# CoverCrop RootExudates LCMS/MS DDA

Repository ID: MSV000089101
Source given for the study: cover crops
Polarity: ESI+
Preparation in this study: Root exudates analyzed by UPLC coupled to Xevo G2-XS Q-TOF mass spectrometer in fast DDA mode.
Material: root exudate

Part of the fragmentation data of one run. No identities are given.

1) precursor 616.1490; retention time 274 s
peaks = [(86.1033, 6), (200.1020, 8), (207.0743, 6), (225.1655, 9), (245.0094, 6), (260.1396, 5), (303.1165, 5), (306.0280, 5), (320.1303, 5), (323.1456, 5), (337.1058, 11), (337.2120, 5), (347.0741, 12), (362.2420, 11), (381.2208, 6), (391.1054, 7), (404.4973, 5), (406.1913, 5), (424.4857, 8), (425.2609, 6), (429.6500, 8), (441.2675, 7), (457.0748, 8), (480.6627, 6), (509.1632, 5), (519.0551, 7), (541.1518, 9), (543.3196, 8), (556.2198, 6), (572.2800, 6), (587.1627, 9), (587.3211, 13), (598.3337, 7), (598.4406, 6), (609.3340, 7), (616.1465, 100)]

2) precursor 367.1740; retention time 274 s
peaks = [(70.0685, 14), (91.0531, 16), (112.0745, 15), (112.0827, 20), (123.0815, 30), (149.0240, 30), (154.0901, 14), (161.1107, 16), (162.0951, 28), (163.0818, 22), (195.0284, 15), (223.0883, 15), (232.1027, 28), (235.0600, 17), (237.1702, 15), (238.1120, 20), (239.1208, 26), (250.1056, 16), (254.2147, 22), (267.1157, 14), (275.0815, 22), (275.0935, 14), (277.1019, 28), (286.1553, 14), (298.1688, 14), (303.0772, 16), (304.0820, 15), (305.1695, 40), (321.1920, 15), (331.1795, 19), (332.0569, 100), (333.0616, 22), (349.0781, 25), (349.1709, 16), (349.1862, 20), (349.2004, 23)]

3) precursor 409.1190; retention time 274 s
peaks = [(81.0716, 54), (99.0216, 34), (100.1115, 86), (112.1117, 36), (114.0971, 54), (129.0541, 45), (135.0858, 45), (140.0752, 57), (166.1269, 54), (170.0381, 32), (173.0838, 47), (174.0615, 52), (177.0635, 78), (188.0235, 38), (188.0816, 44), (189.0862, 32), (210.1399, 36), (210.1555, 36), (227.1804, 50), (234.1424, 54), (261.1304, 90), (265.2300, 100), (266.2216, 92), (267.1758, 42), (275.0753, 55), (287.0899, 64), (293.1249, 35), (295.1475, 47), (296.1900, 42), (304.1776, 35), (307.1508, 34), (349.2117, 34), (351.1737, 61), (391.2205, 67), (392.1274, 37), (392.1880, 65)]

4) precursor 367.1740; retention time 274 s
peaks = [(103.0444, 12), (103.0549, 11), (112.1127, 18), (121.0637, 9), (123.0845, 13), (126.0757, 9), (148.0877, 19), (161.1101, 9), (172.0716, 9), (179.0482, 8), (183.0743, 11), (193.0228, 10), (207.1022, 9), (219.0778, 9), (221.1354, 9), (233.0817, 10), (234.1545, 8), (239.1143, 11), (247.0810, 14), (285.1454, 9), (286.1358, 18), (303.0750, 9), (303.1767, 10), (304.0836, 10), (305.1808, 20), (309.1456, 20), (309.1648, 11), (310.2622, 9), (314.0570, 9), (322.1929, 17), (323.1490, 9), (331.1749, 20), (333.0575, 9), (349.0952, 12), (359.6884, 10), (367.1733, 100)]

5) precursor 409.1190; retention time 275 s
peaks = [(70.0686, 34), (112.0792, 37), (130.0506, 32), (146.0581, 51), (164.1216, 28), (166.1218, 91), (168.1080, 29), (173.0787, 48), (175.0565, 52), (184.0802, 34), (187.0881, 31), (199.1127, 28), (200.1046, 28), (206.0504, 42), (210.1457, 79), (210.1540, 84), (227.1714, 43), (227.1860, 32), (228.1628, 100), (229.1383, 48), (235.1347, 48), (261.1334, 77), (262.1936, 42), (263.1586, 40), (265.1115, 56), (266.1375, 51), (276.0993, 36), (277.0704, 32), (298.0271, 32), (337.2234, 40), (351.1728, 29), (364.0676, 32), (364.1882, 43), (374.1794, 29), (374.2382, 30), (391.1813, 35)]

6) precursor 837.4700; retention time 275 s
peaks = [(185.1319, 1), (340.1949, 3), (385.2072, 100), (386.2000, 4), (386.2136, 10), (411.2372, 1), (435.2585, 2), (453.2695, 1), (595.3471, 24), (596.3495, 7), (762.4235, 1), (762.4470, 2), (763.4448, 1), (837.4753, 33)]

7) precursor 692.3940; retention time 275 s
peaks = [(89.0589, 25), (117.0928, 12), (133.0816, 42), (133.0907, 20), (155.0689, 37), (155.0815, 15), (161.1204, 20), (165.8475, 16), (177.1102, 53), (217.1213, 13), (221.1280, 12), (239.1510, 12), (240.1634, 15), (261.1429, 17), (286.1121, 11), (305.1593, 17), (331.1891, 10), (332.1422, 10), (349.1875, 17), (385.2261, 17), (393.2104, 9), (429.2579, 10), (437.2474, 14), (497.2517, 12), (524.2519, 10), (578.8005, 18), (593.2401, 13), (616.8802, 22), (631.3544, 32), (633.3628, 13), (669.9119, 14), (674.2509, 22), (675.3763, 100), (678.7745, 11), (683.7340, 16), (692.3995, 13)]

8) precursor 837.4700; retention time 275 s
peaks = [(243.1313, 1), (257.1170, 1), (288.1558, 3), (310.1729, 2), (385.2077, 100), (386.2077, 9), (386.2222, 4), (453.2706, 2), (514.3943, 1), (522.3207, 1), (550.3198, 1), (595.3446, 23), (596.3417, 4), (744.4313, 1), (745.4340, 1), (762.4588, 1), (832.1033, 2), (837.4686, 31)]

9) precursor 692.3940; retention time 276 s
peaks = [(87.0467, 12), (89.0570, 17), (89.0664, 28), (99.0454, 15), (110.0773, 16), (125.0593, 11), (131.0734, 24), (133.0855, 75), (143.0775, 11), (155.0728, 18), (177.1141, 39), (221.1403, 11), (287.1585, 33), (343.3111, 14), (349.1908, 14), (353.1652, 13), (377.1434, 15), (384.2692, 10), (393.2021, 17), (407.2122, 10), (410.0677, 11), (410.7081, 10), (439.1618, 11), (518.6580, 12), (530.1416, 17), (539.1891, 11), (600.1214, 10), (630.7144, 11), (631.3765, 14), (649.2523, 27), (652.4571, 14), (674.3497, 12), (675.2491, 12), (675.3828, 100), (676.2181, 13), (676.3908, 46)]

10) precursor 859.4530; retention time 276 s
peaks = [(193.0559, 1), (200.0820, 2), (286.1707, 2), (336.0841, 2), (430.2198, 4), (444.1699, 1), (462.1228, 1), (476.1634, 2), (484.3308, 2), (527.3309, 1), (535.2641, 3), (552.3142, 1), (577.6933, 1), (579.7897, 3), (597.7157, 1), (629.1859, 2), (637.2144, 1), (689.3755, 2), (692.2322, 2), (713.1957, 1), (719.8331, 2), (741.7311, 2), (761.1942, 2), (769.9841, 2), (777.3710, 2), (780.6129, 2), (816.2135, 2), (829.3596, 2), (832.0937, 2), (835.9159, 2), (841.4552, 2), (842.4391, 2), (844.1644, 2), (844.7788, 2), (845.4258, 2), (859.4484, 100)]

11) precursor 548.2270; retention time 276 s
peaks = [(89.0635, 9), (99.0414, 9), (105.0326, 13), (105.0374, 16), (127.0402, 13), (137.0563, 63), (137.0642, 100), (137.0698, 53), (137.0932, 9), (138.0640, 8), (149.0593, 10), (174.0571, 10), (179.0704, 25), (195.1213, 8), (208.0718, 9), (223.0996, 34), (231.0704, 13), (245.0892, 9), (246.0866, 11), (248.0957, 17), (254.1146, 12), (269.0757, 11), (273.1402, 8), (289.1885, 9), (305.1017, 10), (318.1039, 8), (333.1212, 14), (403.1413, 51), (404.1554, 20), (405.2253, 8), (409.2393, 19), (418.0628, 8), (489.1776, 41), (491.1565, 13), (530.0634, 11), (530.3046, 11)]

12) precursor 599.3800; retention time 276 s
peaks = [(100.1129, 20), (114.0943, 34), (156.0884, 17), (161.1425, 16), (210.1541, 16), (217.1373, 17), (223.1440, 16), (228.1625, 100), (229.0989, 29), (230.1000, 18), (242.1416, 30), (323.2353, 16), (324.1115, 18), (340.2503, 14), (340.2661, 22), (341.2435, 97), (341.2670, 30), (356.2174, 15), (358.2724, 28), (384.6521, 17), (396.0864, 20), (397.0947, 16), (402.7046, 29), (434.1194, 14), (451.2272, 16), (454.3326, 57), (455.3448, 26), (468.3045, 26), (471.3524, 17), (482.1818, 14), (556.2041, 16), (569.1952, 33), (581.3681, 21), (581.3944, 65), (582.3690, 21), (582.4070, 39)]
